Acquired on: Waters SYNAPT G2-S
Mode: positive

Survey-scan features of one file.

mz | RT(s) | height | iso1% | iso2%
439.3548 | 44 | 2.6e3 | - | -
859.6042 | 46 | 2.7e3 | - | -
438.3574 | 47 | 2.5e3 | - | -
365.2054 | 48 | 5.1e3 | - | -
327.2181 | 50 | 4.2e3 | - | -
360.2061 | 50 | 4.1e3 | - | -
754.5515 | 50 | 2.5e3 | - | -
385.3456 | 50 | 2.4e3 | - | -
214.9174 | 50 | 2.1e3 | - | -
775.4819 | 51 | 3.0e3 | - | -
414.2137 | 51 | 2.4e3 | - | -
767.3463 | 51 | 2.3e3 | - | -
643.4162 | 52 | 3.9e3 | - | -
342.1731 | 52 | 3.2e3 | - | -
195.0884 | 52 | 2.5e3 | - | -
325.1825 | 53 | 2.8e3 | - | -
473.3460 | 54 | 3.7e3 | - | -
754.0491 | 54 | 2.9e3 | - | -
390.2126 | 54 | 2.3e3 | - | -
494.5654 | 54 | 2.2e3 | - | -
440.1554 | 54 | 2.1e3 | - | -
540.4138 | 55 | 2.7e3 | - | -
693.4778 | 55 | 2.4e3 | - | -
133.9280 | 55 | 2.1e3 | - | -
471.2894 | 56 | 2.9e3 | - | -
395.2525 | 56 | 2.4e3 | - | -
367.2595 | 57 | 3.5e3 | - | -
535.3371 | 57 | 2.6e3 | - | -
583.3967 | 57 | 2.5e3 | - | -
599.3220 | 57 | 2.2e3 | - | -
593.4284 | 59 | 3.5e3 | - | -
325.2729 | 59 | 2.5e3 | - | -
482.4049 | 59 | 2.4e3 | - | -
637.4089 | 60 | 3.4e3 | - | -
457.3499 | 61 | 2.7e3 | - | -
859.6055 | 61 | 2.7e3 | - | -
344.2993 | 61 | 2.6e3 | - | -
524.3591 | 61 | 2.5e3 | - | -
149.9618 | 61 | 2.1e3 | - | -
393.2989 | 62 | 3.3e3 | - | -
626.9748 | 62 | 2.4e3 | - | -
74.9535 | 62 | 2.3e3 | - | -
554.3735 | 63 | 3.9e3 | - | -
353.1766 | 63 | 2.6e3 | - | -
481.2902 | 64 | 4.8e3 | - | -
517.3684 | 64 | 2.3e3 | - | -
577.5177 | 64 | 2.0e3 | - | -
341.1774 | 65 | 3.3e3 | - | -
325.1826 | 65 | 2.6e3 | - | -
422.1442 | 65 | 2.6e3 | - | -
309.1745 | 65 | 2.5e3 | - | -
367.2447 | 65 | 2.1e3 | - | -
342.1849 | 66 | 3.7e3 | - | -
464.3730 | 66 | 2.3e3 | - | -
400.3420 | 68 | 2.6e3 | - | -
71.0860 | 68 | 2.0e3 | - | -
315.1612 | 69 | 3.3e3 | - | -
593.4285 | 69 | 2.7e3 | - | -
214.9171 | 69 | 2.6e3 | - | -
597.2304 | 69 | 2.5e3 | - | -
285.2428 | 69 | 2.4e3 | - | -
489.3964 | 70 | 2.3e3 | - | -
265.9025 | 70 | 2.1e3 | - | -
369.1856 | 71 | 4.6e3 | - | -
383.3148 | 71 | 4.5e3 | - | -
119.0868 | 71 | 2.2e3 | - | -
327.2235 | 72 | 6.3e3 | - | -
565.3577 | 72 | 3.4e3 | - | -
754.5503 | 72 | 2.4e3 | - | -
285.1757 | 72 | 2.4e3 | - | -
480.4253 | 72 | 2.3e3 | - | -
425.3755 | 72 | 2.2e3 | - | -
468.3880 | 72 | 2.1e3 | - | -
132.9688 | 72 | 2.0e3 | - | -
673.3758 | 73 | 2.8e3 | - | -
401.2198 | 73 | 2.7e3 | - | -
645.5040 | 73 | 2.6e3 | - | -
357.1713 | 73 | 2.4e3 | - | -
539.9129 | 74 | 2.7e3 | - | -
667.4264 | 74 | 2.6e3 | - | -
403.2194 | 75 | 3.0e3 | - | -
342.1729 | 75 | 2.7e3 | - | -
626.5713 | 75 | 2.4e3 | - | -
351.2519 | 75 | 2.2e3 | - | -
685.0167 | 75 | 2.0e3 | - | -
767.3458 | 75 | 2.0e3 | - | -
385.3456 | 78 | 2.1e3 | - | -
548.9275 | 79 | 2.8e3 | - | -
363.3123 | 79 | 2.2e3 | - | -
359.2436 | 80 | 2.4e3 | - | -
392.8151 | 80 | 2.2e3 | - | -
638.9683 | 80 | 1.9e3 | - | -
439.3556 | 81 | 2.7e3 | - | -
399.1820 | 81 | 2.6e3 | - | -
127.0359 | 81 | 2.1e3 | - | -
365.2086 | 82 | 3.1e3 | - | -
452.2830 | 82 | 2.4e3 | - | -
285.2428 | 82 | 2.1e3 | - | -
367.2477 | 83 | 3.2e3 | - | -
843.3981 | 83 | 2.3e3 | - | -
371.2272 | 84 | 3.6e3 | - | -
400.3430 | 84 | 2.7e3 | - | -
517.3692 | 84 | 2.5e3 | - | -
468.3876 | 84 | 2.2e3 | - | -
553.3874 | 85 | 4.6e3 | - | -
362.1088 | 85 | 2.6e3 | - | -
464.3738 | 85 | 2.3e3 | - | -
665.5109 | 85 | 2.2e3 | - | -
307.1945 | 85 | 2.2e3 | - | -
663.4536 | 87 | 3.2e3 | - | -
132.9776 | 87 | 2.5e3 | - | -
390.2130 | 87 | 2.2e3 | - | -
437.2363 | 87 | 2.2e3 | - | -
391.2284 | 88 | 2.9e3 | - | -
255.2326 | 88 | 2.5e3 | - | -
509.4560 | 88 | 2.4e3 | - | -
365.2017 | 89 | 4.6e3 | - | -
482.4056 | 89 | 2.4e3 | - | -
573.4352 | 89 | 2.4e3 | - | -
453.3698 | 90 | 2.2e3 | - | -
255.1048 | 91 | 2.3e3 | - | -
74.9534 | 91 | 1.9e3 | - | -
368.2037 | 92 | 3.0e3 | - | -
438.3567 | 93 | 2.5e3 | - | -
395.2775 | 93 | 2.4e3 | - | -
114.0922 | 93 | 1.9e3 | - | -
367.2472 | 94 | 2.2e3 | - | -
439.3547 | 96 | 2.5e3 | - | -
620.1603 | 96 | 2.5e3 | - | -
394.2237 | 96 | 2.2e3 | - | -
363.7912 | 96 | 2.1e3 | - | -
300.2930 | 96 | 2.0e3 | - | -
214.9172 | 97 | 2.4e3 | - | -
245.1392 | 97 | 2.2e3 | - | -
539.9142 | 97 | 2.1e3 | - | -
626.5717 | 98 | 2.0e3 | - | -
459.2793 | 100 | 4.1e3 | - | -
399.1821 | 100 | 2.6e3 | - | -
409.2329 | 100 | 2.5e3 | - | -
363.3119 | 101 | 2.3e3 | - | -
698.4871 | 101 | 2.2e3 | - | -
714.5394 | 102 | 2.8e3 | - | -
843.3984 | 102 | 2.3e3 | - | -
517.4216 | 103 | 3.5e3 | - | -
392.8159 | 103 | 2.4e3 | - | -
492.8630 | 103 | 2.3e3 | - | -
665.5119 | 103 | 2.3e3 | - | -
324.2296 | 103 | 2.2e3 | - | -
365.2068 | 106 | 4.5e3 | - | -
521.2443 | 107 | 2.6e3 | - | -
132.9691 | 107 | 2.3e3 | - | -
494.5671 | 107 | 2.1e3 | - | -
99.9698 | 107 | 2.0e3 | - | -
509.4572 | 108 | 2.1e3 | - | -
437.2362 | 109 | 2.0e3 | - | -
639.5754 | 109 | 1.9e3 | - | -
667.9915 | 111 | 2.3e3 | - | -
569.4349 | 111 | 2.1e3 | - | -
339.2207 | 115 | 2.2e3 | - | -
